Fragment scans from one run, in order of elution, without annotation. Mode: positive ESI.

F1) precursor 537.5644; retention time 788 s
m/z       intensità
-------------------
535.609   7
535.355   26
522.555   8
502.528   8
495.576   8
449.258   8
363.755   9
310.325   10
299.325   15
283.299   19
282.296   83
281.312   17
277.289   7
268.316   17
265.286   18
264.285   100
262.269   10
234.156   7
228.142   8
225.266   8
210.097   8
52.928    9

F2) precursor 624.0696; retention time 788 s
m/z       intensità
-------------------
624.073   4
622.068   100
558.049   4
541.040   2
540.040   13
478.019   5
476.021   5
456.014   3
415.999   3
414.005   2
393.994   5
331.973   3
311.964   2

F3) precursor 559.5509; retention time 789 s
m/z       intensità
-------------------
559.550   100
557.487   6
541.542   4
537.612   5
492.108   4
477.342   7
456.919   5
428.375   7
417.107   3
307.260   5
282.290   5
267.275   4
262.271   5
251.119   6
250.269   4
238.265   5
190.099   4
180.048   6
175.119   4
163.156   7
143.116   4
133.071   7

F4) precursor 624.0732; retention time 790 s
m/z       intensità
-------------------
624.075   3
622.069   100
558.049   7
540.040   15
478.020   5
476.023   5
456.014   4
415.997   4
414.001   3
393.995   4
351.981   3

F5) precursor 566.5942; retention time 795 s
m/z       intensità
-------------------
549.589   2
548.581   3
530.570   2
284.314   3
283.303   3
282.301   20
266.296   3
265.292   21
264.289   100
255.272   2
254.267   4
253.292   2
252.289   10
237.259   5
236.255   24
224.255   3

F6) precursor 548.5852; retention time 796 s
m/z       intensità
-------------------
545.411   7
544.435   5
530.673   5
284.309   5
284.303   5
283.306   8
282.301   30
265.293   23
264.328   9
264.290   100
254.269   5
253.306   7
252.291   12
236.257   27
225.265   6
224.253   9
193.210   5
170.196   6
151.165   6
135.123   5
110.106   5
70.087    5

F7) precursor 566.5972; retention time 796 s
m/z       intensità
-------------------
549.589   2
548.583   5
518.568   3
284.316   2
283.305   2
282.303   19
266.297   4
265.292   19
264.290   100
254.268   8
253.292   2
252.288   15
237.259   8
236.256   33
224.256   5

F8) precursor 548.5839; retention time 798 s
m/z       intensità
-------------------
545.506   6
545.408   6
531.565   6
518.561   8
292.316   7
283.309   12
282.302   21
266.304   7
265.290   20
264.288   100
255.271   7
254.267   15
252.799   8
252.288   15
238.267   6
237.259   19
236.255   47
224.253   16
221.243   6
167.186   6
111.084   7
110.104   6

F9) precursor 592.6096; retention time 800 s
m/z       intensità
-------------------
589.431   4
574.595   8
557.597   5
525.596   3
359.227   4
318.340   4
311.335   3
282.300   9
280.285   25
264.291   9
263.275   17
262.274   100
255.267   5
253.292   4
252.285   10
251.275   3
250.271   11
236.259   16
224.257   4
196.163   3
108.090   3
91.062    4

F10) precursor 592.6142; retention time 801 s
m/z       intensità
-------------------
589.453   5
574.611   11
493.301   5
281.290   5
280.286   37
279.828   5
277.692   5
266.294   5
264.289   28
263.275   30
262.273   100
254.268   7
250.273   18
239.860   5
237.262   5
236.256   20
235.242   5
230.993   6
201.126   5
200.216   5
158.924   5
116.906   6

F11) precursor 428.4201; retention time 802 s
m/z       intensità
-------------------
428.423   100
426.350   5
399.412   6
312.041   5
301.168   5
272.188   5
264.979   5
259.033   7
251.153   6
242.023   6
199.149   5
196.122   6
195.080   6
187.024   6
186.992   6
175.125   7
172.045   8
165.034   6
163.030   7
153.033   5
139.065   7
137.103   6

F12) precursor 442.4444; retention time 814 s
m/z       intensità
-------------------
442.444   100
440.417   5
439.048   4
438.869   3
426.413   3
425.382   4
359.186   4
351.426   5
342.786   5
323.189   5
256.046   4
245.202   3
224.784   6
210.080   3
199.019   5
187.086   4
143.021   7

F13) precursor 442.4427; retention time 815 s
m/z       intensità
-------------------
442.442   100
440.423   4
438.697   5
438.668   4
428.439   5
427.409   4
426.410   3
424.152   3
400.365   3
375.075   5
364.217   3
362.266   3
341.226   4
306.043   5
291.306   4
289.315   4
264.311   5
247.091   3
231.179   5
195.209   3
168.003   5
121.039   5

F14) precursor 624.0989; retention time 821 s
m/z       intensità
-------------------
624.102   4
622.233   3
622.094   100
558.072   6
541.076   2
540.062   17
478.037   4
476.037   4
458.034   3
456.038   5
417.012   2
416.017   4
414.019   3
394.014   4
351.999   2
331.989   5
290.956   3
289.976   3
269.959   2
229.942   2
126.003   2

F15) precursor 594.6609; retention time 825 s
m/z       intensità
-------------------
592.440   9
591.611   6
578.659   11
577.658   11
546.636   10
533.349   8
514.408   6
341.401   14
283.325   7
282.317   15
265.312   13
264.309   70
255.287   12
254.281   12
252.298   8
238.941   6
237.273   33
236.269   100
236.101   9
225.271   8
224.270   16
54.014    6

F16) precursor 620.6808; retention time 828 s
m/z       intensità
-------------------
603.705   16
602.651   15
558.091   43
541.088   14
540.078   100
494.069   17
478.057   37
476.058   21
458.055   18
396.023   21
394.023   21
352.009   13
332.000   21
289.984   13
274.963   14
269.969   17
264.302   22
263.295   24
262.288   57
254.285   16
236.269   51
224.266   25

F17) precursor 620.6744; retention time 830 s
m/z       intensità
-------------------
558.082   58
541.071   25
540.073   100
478.053   66
476.055   38
458.038   16
456.044   19
441.487   15
437.050   14
416.026   26
394.022   31
352.988   28
351.999   17
350.001   22
291.971   19
290.956   27
274.966   14
264.302   28
263.297   17
262.286   62
237.274   15
236.269   37

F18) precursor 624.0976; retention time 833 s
m/z       intensità
-------------------
624.100   3
622.095   100
559.076   3
558.080   4
541.067   4
540.067   12
478.036   10
476.048   6
456.040   3
436.025   2
416.017   5
415.016   2
414.023   5
394.013   6
336.989   2
331.990   3
289.981   3
274.960   2
271.012   2

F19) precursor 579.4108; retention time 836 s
m/z       intensità
-------------------
579.408   100
577.472   8
576.458   5
575.872   6
561.645   7
560.632   5
510.291   7
313.303   6
312.357   7
285.353   9
272.151   6
267.316   6
266.313   8
238.276   8
227.111   9
155.082   10
113.126   6

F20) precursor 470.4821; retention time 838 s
m/z       intensità
-------------------
470.482   100
468.501   7
455.451   7
440.428   5
432.372   9
427.249   5
341.208   7
189.146   6
166.047   6

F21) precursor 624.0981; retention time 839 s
m/z       intensità
-------------------
622.093   100
621.463   2
558.073   6
541.062   4
540.060   12
478.040   11
476.041   4
456.035   4
416.015   4
414.014   6
394.012   5
351.997   3
349.999   3
331.986   2
329.987   2
289.972   2
287.970   2
269.965   2
168.021   2
126.004   2

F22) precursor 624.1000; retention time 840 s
m/z       intensità
-------------------
624.101   3
622.094   100
558.075   4
541.065   5
540.060   17
478.040   6
476.040   5
458.039   2
456.039   4
414.012   4
394.016   5
351.991   2
331.991   2
292.952   3
291.969   2
289.968   5
269.010   2
168.020   3
104.004   2

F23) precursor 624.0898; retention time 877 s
m/z       intensità
-------------------
624.091   2
622.468   2
622.197   3
622.089   100
558.074   7
540.059   18
494.053   2
481.328   3
479.037   3
478.036   9
476.038   4
456.028   6
416.013   3
414.014   3
412.026   3
396.006   3
394.009   4
349.990   2
331.982   4
270.945   2
249.006   3
126.002   2

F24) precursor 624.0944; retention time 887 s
m/z       intensità
-------------------
624.089   5
622.083   100
558.068   4
541.054   4
540.052   10
478.028   6
476.045   3
476.030   3
456.024   5
416.005   3
414.013   3
372.004   3
351.988   3
343.177   3
316.978   3
311.973   5
309.977   3
291.961   3
289.970   4
287.974   2
248.998   3
246.944   3

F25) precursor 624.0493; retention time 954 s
m/z       intensità
-------------------
624.045   6
622.047   100
579.234   3
575.427   3
558.030   3
540.028   16
532.450   3
478.994   4
477.999   3
476.008   8
458.002   4
455.998   6
413.985   5
408.451   3
395.980   5
393.981   7
373.983   3
306.950   3
290.941   5
289.953   5
186.976   3
121.018   3

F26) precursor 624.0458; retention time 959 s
m/z       intensità
-------------------
622.043   100
621.422   4
600.710   3
541.014   3
540.018   15
477.997   18
476.005   4
457.258   4
456.005   7
415.986   4
413.982   4
394.023   3
393.983   5
373.969   4
351.970   6
331.958   3
309.961   3
291.938   4
227.995   3
185.958   3
182.968   3
125.991   3

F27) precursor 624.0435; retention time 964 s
m/z       intensità
-------------------
624.049   5
622.195   2
622.122   6
622.038   100
558.025   5
540.014   16
478.984   3
477.997   6
455.994   2
415.976   2
394.084   2
393.978   4
371.115   2
353.960   3
351.963   3
333.950   3
332.943   3
331.957   2
311.951   3
289.945   3
248.982   3
204.981   3

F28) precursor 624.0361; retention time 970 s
m/z       intensità
-------------------
624.034   3
622.032   100
558.018   6
541.012   2
540.009   15
477.993   8
475.992   2
455.986   3
393.973   4
351.961   2
291.938   2
274.932   2

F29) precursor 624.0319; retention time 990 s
m/z       intensità
-------------------
624.032   2
622.028   100
558.013   5
540.004   12
477.988   5
475.993   3
455.986   3
413.974   3
393.969   3

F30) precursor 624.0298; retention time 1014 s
m/z       intensità
-------------------
624.031   2
622.028   100
558.014   4
540.004   12
477.987   5
475.991   3
455.985   2
393.969   4

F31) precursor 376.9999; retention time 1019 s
m/z       intensità
-------------------
373.963   16
335.164   34
333.141   13
331.142   14
324.810   14
315.987   16
311.950   22
295.343   17
291.937   15
271.938   23
254.921   18
245.936   13
243.933   15
229.918   20
223.043   13
219.851   15
210.915   13
204.892   14
163.006   13
133.968   22
115.958   100
113.962   19

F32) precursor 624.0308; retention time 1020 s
m/z       intensità
-------------------
624.032   2
622.029   100
558.014   5
540.004   13
477.986   5
475.991   3
455.985   3
413.974   2
393.968   3
331.952   2

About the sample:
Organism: Homo sapiens
MS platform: maXis
Sample: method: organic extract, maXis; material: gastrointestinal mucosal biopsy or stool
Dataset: Human dataset
Accession: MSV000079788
